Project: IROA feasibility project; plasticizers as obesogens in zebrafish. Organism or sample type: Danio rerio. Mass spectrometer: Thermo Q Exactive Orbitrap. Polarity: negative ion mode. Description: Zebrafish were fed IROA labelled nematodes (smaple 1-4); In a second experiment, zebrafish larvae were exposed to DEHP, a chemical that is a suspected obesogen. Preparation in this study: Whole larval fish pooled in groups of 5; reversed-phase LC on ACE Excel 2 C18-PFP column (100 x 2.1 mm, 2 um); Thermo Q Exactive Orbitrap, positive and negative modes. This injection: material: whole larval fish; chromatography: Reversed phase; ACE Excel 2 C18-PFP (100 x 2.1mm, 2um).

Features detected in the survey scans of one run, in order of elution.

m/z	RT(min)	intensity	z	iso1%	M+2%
93.008	14.12	3.2e4	-	-	-
247.171	14.13	5.0e4	1	18	-
361.205	14.15	8.5e4	1	24	-
120.996	14.15	5.9e4	-	-	-
269.212	14.16	2.8e4	1	21	-
112.989	14.17	5.5e4	-	-	-
271.228	14.19	7.9e4	1	18	-
112.998	14.22	5.3e4	-	-	-
96.960	14.23	2.7e4	-	-	-
265.127	14.24	2.8e4	1	22	-
92.025	14.26	7.1e4	-	-	-
339.199	14.26	7.0e4	1	23	3
299.259	14.27	1.6e5	1	21	3
112.989	14.27	5.1e4	-	-	-
351.221	14.27	4.8e4	1	20	-
239.059	14.28	6.0e4	-	-	-
235.170	14.30	1.7e5	1	14	-
269.212	14.32	3.7e4	1	23	-
299.259	14.35	1.1e5	1	19	-
395.246	14.36	3.5e4	1	26	-
291.159	14.37	2.6e4	1	20	-
92.025	14.39	6.9e4	-	-	-
112.998	14.40	5.7e4	-	-	-
595.496	14.40	5.6e4	-	-	-
367.247	14.46	3.9e4	1	26	-
596.497	14.46	2.5e4	1	27	-
321.209	14.47	3.9e4	-	-	-
92.025	14.49	7.2e4	-	-	-
480.310	14.49	4.0e4	1	32	-
286.943	14.50	5.2e4	1	13	100
85.004	14.51	5.0e4	-	-	-
269.212	14.52	3.2e4	1	21	-
92.007	14.54	7.1e4	-	-	-
249.186	14.56	3.7e4	1	21	-
92.025	14.58	6.9e4	-	-	-
367.247	14.58	3.1e4	1	26	-
92.025	14.60	7.2e4	-	-	-
277.145	14.60	6.4e4	1	20	-
295.228	14.60	4.3e4	1	22	-
146.939	14.65	1.6e5	-	-	-
92.025	14.67	7.1e4	-	-	-
297.244	14.69	4.1e4	1	19	-
92.025	14.70	8.1e4	-	-	-
92.007	14.71	7.0e4	-	-	-
190.928	14.72	1.9e5	-	-	-
299.260	14.73	7.6e4	1	21	-
568.363	14.73	2.5e4	1	36	-
112.989	14.74	4.7e4	-	-	-
92.007	14.80	6.4e4	-	-	-
112.989	14.80	4.9e4	-	-	-
269.212	14.80	3.6e4	1	19	-
92.025	14.81	7.8e4	-	-	-
85.004	14.81	4.6e4	-	-	-
898.576	14.81	2.7e4	-	-	-
223.028	14.81	1.7e5	-	-	-
507.122	14.81	4.2e4	1	43	32
167.038	14.81	2.8e4	-	-	-
241.055	14.82	1.1e5	1	11	2
497.092	14.82	4.6e4	1	49	57
224.027	14.82	2.9e4	-	-	-
285.065	14.82	2.9e4	1	22	9
166.040	14.82	2.8e4	1	13	-
345.185	14.83	6.0e4	1	27	-
720.535	14.84	7.5e4	1	30	-
311.201	14.84	7.0e4	1	23	-
719.535	14.88	1.8e5	-	-	-
92.025	14.88	7.3e4	-	-	-
299.260	14.88	3.4e4	1	25	-
92.025	14.91	8.7e4	-	-	-
180.900	14.91	4.1e4	-	-	-
258.916	14.91	2.5e4	-	-	-
102.949	14.92	2.5e4	-	-	-
92.025	14.93	7.6e4	-	-	-
249.149	14.95	4.1e4	1	17	-
297.244	14.96	6.3e4	1	20	-
92.025	14.98	9.2e4	-	-	-
126.881	14.99	2.7e4	-	-	-
758.049	15.03	4.0e4	1	37	21
741.059	15.03	2.5e4	1	36	25
136.909	15.03	2.4e4	-	-	-
172.868	15.05	3.0e4	-	-	-
339.291	15.05	2.5e4	1	23	-
898.573	15.05	2.5e4	-	-	-
299.260	15.07	3.1e4	-	-	-
297.244	15.08	5.6e4	1	17	-
271.228	15.09	8.0e4	1	20	-
160.842	15.09	6.5e4	-	-	-
162.839	15.09	5.8e4	-	-	-
898.585	15.10	2.6e4	-	-	-
92.007	15.10	6.2e4	-	-	-
170.871	15.11	4.4e4	-	-	-
269.212	15.13	5.8e4	1	18	-
92.025	15.16	9.9e4	-	-	-
591.390	15.17	9.4e4	1	44	8
112.998	15.18	4.2e4	-	-	-
344.280	15.18	2.7e4	-	-	-
264.161	15.19	2.5e4	-	-	-
92.025	15.20	9.1e4	-	-	-
611.160	15.24	5.2e4	1	39	21
92.025	15.24	9.0e4	-	-	-
145.051	15.25	4.6e4	-	-	-
804.578	15.28	4.9e4	-	-	-
595.497	15.28	3.5e4	-	-	-
92.025	15.30	9.9e4	-	-	-
832.596	15.31	5.3e4	-	-	-
747.558	15.32	4.0e4	1	21	-
301.216	15.32	7.5e4	1	23	-
898.574	15.34	2.7e4	-	-	-
831.594	15.36	1.6e5	-	-	-
813.537	15.37	3.6e4	1	43	-
92.025	15.41	1.1e5	-	-	-
220.147	15.44	6.0e4	1	17	-
898.580	15.46	3.1e4	-	-	-
220.853	15.48	2.4e4	-	-	-
92.025	15.56	1.0e5	-	-	-
92.007	15.63	6.1e4	-	-	-
898.584	15.64	2.6e4	-	-	-
489.183	15.65	2.6e4	-	-	-
909.555	15.65	2.9e4	1	61	-
241.055	15.66	1.2e5	1	12	4
571.111	15.66	4.5e4	1	49	62
224.027	15.66	2.4e4	-	-	-
240.059	15.67	1.9e5	-	-	-
223.028	15.67	1.7e5	-	-	-
581.138	15.67	7.9e4	1	60	35
91.022	15.67	6.4e4	-	-	-
112.989	15.67	5.5e4	-	-	-
297.047	15.67	3.3e4	1	27	24
92.007	15.69	5.7e4	-	-	-
395.220	15.74	3.4e4	1	22	-
92.928	15.76	3.6e4	-	-	-
91.030	15.78	3.3e4	-	-	-
227.202	15.79	1.2e5	1	15	-
295.189	15.79	4.4e4	1	18	-
92.007	15.80	5.7e4	-	-	-
898.574	15.83	2.5e4	-	-	-
92.025	15.84	1.2e5	-	-	-
91.030	15.84	3.8e4	-	-	-
109.041	15.89	5.7e4	-	-	-
121.052	15.89	2.8e4	-	-	-
124.051	15.89	2.6e4	-	-	-
595.496	15.90	4.5e4	-	-	-
92.025	15.93	1.1e5	-	-	-
457.184	15.96	5.8e4	1	26	-
303.232	15.96	2.7e4	1	27	-
898.583	15.96	2.7e4	-	-	-
110.036	16.01	3.2e4	-	-	-
898.582	16.01	2.6e4	-	-	-
253.217	16.06	1.1e5	1	18	-
365.246	16.06	3.1e4	-	-	-
835.531	16.07	5.9e4	1	50	-
92.007	16.07	5.9e4	-	-	-
375.276	16.08	2.6e4	1	22	-
92.025	16.10	1.3e5	-	-	-
329.250	16.11	2.7e4	1	29	-
145.052	16.12	5.5e4	-	-	-
107.044	16.12	3.8e4	-	-	-
136.051	16.12	3.3e4	-	-	-
124.052	16.12	2.6e4	-	-	-
163.063	16.12	2.6e4	-	-	-
148.051	16.12	2.5e4	-	-	-
861.550	16.14	2.8e4	-	-	-
92.025	16.18	1.2e5	-	-	-
386.197	16.18	6.6e4	1	22	-
605.404	16.20	7.5e4	1	40	10
534.182	16.21	8.3e4	-	-	-
535.178	16.21	5.0e4	1	25	-
550.171	16.22	2.6e4	1	37	22
279.233	16.23	6.3e4	1	22	-
523.154	16.23	3.9e4	-	-	-
953.537	16.26	5.3e4	-	-	-
92.007	16.27	5.3e4	-	-	-
954.543	16.28	2.8e4	-	-	-
888.553	16.29	3.4e4	1	28	-
309.280	16.32	6.9e4	1	25	-
352.256	16.32	2.7e4	1	20	-
341.222	16.32	2.6e4	-	-	-
92.007	16.32	5.5e4	-	-	-
107.036	16.33	5.5e4	-	-	-
419.238	16.33	4.6e4	1	26	-
329.270	16.33	8.6e4	1	22	-
351.252	16.34	1.4e5	-	-	-
368.240	16.34	4.8e4	-	-	-
122.036	16.41	2.5e4	-	-	-
92.025	16.46	1.1e5	-	-	-
455.206	16.49	2.9e4	-	-	-
906.611	16.58	3.9e4	-	-	-
499.211	16.60	5.4e4	1	40	-
91.030	16.65	3.7e4	-	-	-
94.924	16.68	2.5e4	-	-	-
655.161	16.69	9.6e4	-	-	-
91.022	16.69	7.7e4	-	-	-
656.156	16.69	6.2e4	1	64	31
645.130	16.69	5.2e4	1	54	62
211.046	16.69	2.5e4	-	-	-
297.047	16.69	3.5e4	1	24	19
112.989	16.73	6.9e4	-	-	-
92.928	16.76	3.6e4	-	-	-
112.998	16.76	6.2e4	-	-	-
863.557	16.76	3.2e4	-	-	-
